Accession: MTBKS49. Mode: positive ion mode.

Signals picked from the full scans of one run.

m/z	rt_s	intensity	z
285.892	1079	4.8e1	-
111.968	1079	1.7e2	-
483.699	1079	4.9e1	-
142.960	1080	1.7e2	-
114.222	1080	6.4e1	-
294.870	1080	5.6e1	-
265.866	1080	5.3e1	-
139.962	1080	1.5e2	-
159.966	1080	1.2e2	-
481.695	1080	5.5e1	-
149.934	1081	9.8e1	-
285.887	1081	6.9e1	-
300.872	1081	1.1e2	-
156.974	1082	7.7e1	-
408.775	1082	7.4e1	-
297.875	1082	6.6e1	-
277.858	1082	5.6e1	-
131.973	1082	4.9e1	-
130.966	1083	1.6e2	-
298.858	1083	9.2e1	-
248.857	1083	7.1e1	-
380.825	1083	6.1e1	-
247.858	1083	5.8e1	-
480.681	1083	5.5e1	-
478.675	1083	5.4e1	-
407.759	1083	4.9e1	-
489.721	1083	4.3e1	-
257.849	1084	1.4e2	-
298.864	1084	9.5e1	-
297.872	1084	6.3e1	-
299.872	1084	5.7e1	-
255.853	1084	8.7e1	-
303.864	1084	6.8e1	-
409.753	1084	5.0e1	-
302.863	1085	8.8e1	-
405.747	1085	6.5e1	-
253.851	1086	1.2e2	-
397.743	1086	4.6e1	-
149.932	1086	8.0e1	-
402.742	1086	6.7e1	-
546.648	1086	5.0e1	-
483.711	1086	4.7e1	-
117.933	1086	4.6e1	-
296.869	1087	5.8e1	-
399.741	1087	7.2e1	-
403.745	1087	7.0e1	-
406.758	1087	4.9e1	-
398.746	1087	4.5e1	-
255.850	1088	7.4e1	-
256.851	1089	1.3e2	-
149.933	1089	6.8e1	-
289.883	1089	5.6e1	-
407.747	1089	4.9e1	-
381.828	1090	6.4e1	-
439.753	1090	4.3e1	-
401.745	1091	7.3e1	-
382.835	1091	1.4e2	-
399.747	1091	6.8e1	-
401.740	1092	6.2e1	-
489.738	1092	5.7e1	-
112.957	1092	5.6e1	-
444.763	1092	4.4e1	-
256.854	1092	1.1e2	-
493.734	1092	4.5e1	-
259.851	1093	1.5e2	-
248.860	1093	4.3e1	-
302.862	1094	6.4e1	-
131.930	1094	4.7e1	-
378.835	1095	7.2e1	-
388.834	1095	5.6e1	-
145.927	1095	4.8e1	-
258.871	1096	1.4e2	-
544.651	1096	4.6e1	-
386.834	1096	1.1e2	-
298.859	1096	6.7e1	-
487.732	1096	6.4e1	-
138.973	1096	5.8e1	-
341.806	1096	5.5e1	-
383.833	1097	1.2e2	-
485.728	1097	5.8e1	-
402.739	1097	5.1e1	-
301.853	1097	5.4e1	-
339.811	1097	5.4e1	-
380.834	1098	1.4e2	-
488.740	1098	5.3e1	-
399.746	1098	4.8e1	-
485.741	1098	6.3e1	-
381.835	1099	1.0e2	-
379.835	1099	7.1e1	-
486.736	1099	4.4e1	-
139.962	1100	1.2e2	-
258.876	1101	1.1e2	-
385.834	1101	9.1e1	-
342.811	1102	4.4e1	-
339.808	1103	4.5e1	-
156.969	1103	4.4e1	-
383.832	1103	1.1e2	-
378.830	1103	6.1e1	-
258.869	1104	1.2e2	-
345.807	1104	4.7e1	-
